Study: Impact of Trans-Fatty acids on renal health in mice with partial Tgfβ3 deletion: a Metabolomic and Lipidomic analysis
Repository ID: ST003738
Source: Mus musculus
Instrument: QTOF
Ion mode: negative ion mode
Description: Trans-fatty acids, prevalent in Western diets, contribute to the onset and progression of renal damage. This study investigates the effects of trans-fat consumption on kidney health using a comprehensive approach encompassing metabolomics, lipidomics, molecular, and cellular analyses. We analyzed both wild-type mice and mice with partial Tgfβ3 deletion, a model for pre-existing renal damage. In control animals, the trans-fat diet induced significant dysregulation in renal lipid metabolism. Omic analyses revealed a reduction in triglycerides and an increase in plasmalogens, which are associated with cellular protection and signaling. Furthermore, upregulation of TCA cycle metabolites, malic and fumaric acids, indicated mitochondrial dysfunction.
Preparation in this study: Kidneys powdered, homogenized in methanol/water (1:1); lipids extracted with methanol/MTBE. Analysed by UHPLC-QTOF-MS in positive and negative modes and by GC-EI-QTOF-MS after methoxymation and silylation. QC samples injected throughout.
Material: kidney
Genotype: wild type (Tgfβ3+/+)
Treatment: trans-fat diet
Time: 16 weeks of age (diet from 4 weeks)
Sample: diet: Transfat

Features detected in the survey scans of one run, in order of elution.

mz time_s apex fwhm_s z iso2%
745.468 1108 1.4e3 12 - -
698.630 1108 1.3e3 17 - -
728.640 1108 9.6e2 16 - -
258.915 1108 8.8e2 9 - -
754.655 1109 9.5e2 19 - -
164.895 1109 8.8e2 28 - -
974.620 1110 2.3e3 20 1 -
751.540 1111 1.4e3 24 - -
381.232 1111 9.1e2 91 - -
850.445 1112 1.0e3 11 - -
1028.125 1112 8.8e2 97 - -
840.608 1113 1.1e3 7 1 -
294.182 1113 9.6e2 9 - -
1037.159 1113 9.2e2 94 - -
158.893 1114 1.0e3 27 - -
840.417 1114 8.8e2 10 - -
1040.124 1115 1.6e3 116 1 94
105.014 1117 1.3e3 162 - -
268.982 1117 1.0e3 11 - -
1111.176 1117 9.5e2 169 - -
160.977 1118 9.3e2 7 - -
840.595 1119 9.5e2 29 - -
819.631 1119 8.9e2 42 - -
110.977 1121 1.3e3 13 - -
924.672 1122 1.6e3 12 - -
68.996 1122 1.1e3 9 - -
713.592 1122 9.3e2 9 - -
522.964 1123 1.1e3 8 - -
858.526 1123 9.2e2 22 1 -
1112.171 1124 1.1e3 143 - -
757.517 1125 1.2e3 15 - -
110.981 1125 1.0e3 23 - -
802.444 1127 2.4e3 13 1 47
792.416 1127 2.0e3 14 1 69
812.472 1128 1.5e3 18 1 -
861.643 1128 9.5e2 53 - -
208.984 1128 9.0e2 25 - -
994.652 1129 2.1e3 61 1 -
160.976 1129 9.0e2 11 - -
1061.636 1130 1.5e3 62 1 -
